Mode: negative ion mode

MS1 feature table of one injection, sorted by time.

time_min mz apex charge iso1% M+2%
8.96 187.850 9.1e0 - - -
8.97 556.002 2.7e1 - - -
8.97 520.053 1.3e1 - - -
8.97 657.012 1.2e1 - - -
8.97 112.983 8.1e0 - - -
8.98 511.090 3.9e1 - - -
8.98 206.975 3.0e1 - - -
8.99 528.091 1.9e1 - - -
8.99 693.313 9.1e0 - - -
8.99 468.093 5.1e0 - - -
8.99 648.296 5.1e0 - - -
8.99 198.862 4.1e0 - - -
9.00 618.037 7.1e0 - - -
9.00 127.865 5.1e0 - - -
9.01 678.979 5.1e0 - - -
9.01 101.934 1.5e1 - - -
9.01 486.084 9.1e0 - - -
9.01 171.935 8.1e0 - - -
9.01 176.853 3.0e0 - - -
9.02 154.942 1.1e1 - - -
9.03 145.930 2.6e1 - - -
9.04 117.930 3.2e1 - - -
9.05 112.988 7.1e0 - - -
9.05 123.904 6.1e0 - - -
9.06 136.897 7.9e0 - - -
9.06 529.082 6.1e0 - - -
9.06 118.934 1.5e1 - - -
9.07 134.988 1.6e1 - - -
9.08 146.938 2.1e1 - - -
9.08 236.107 1.6e1 - - -
9.08 178.977 1.3e1 - - -
9.10 147.891 5.1e0 - - -
9.12 368.969 1.9e1 - - -
9.12 528.083 1.5e1 - - -
9.12 502.107 1.0e1 - - -
9.12 113.927 6.6e0 - - -
9.12 522.066 3.0e0 - - -
9.13 206.973 3.1e1 - - -
9.13 134.992 1.9e1 - - -
9.13 532.079 1.3e1 - - -
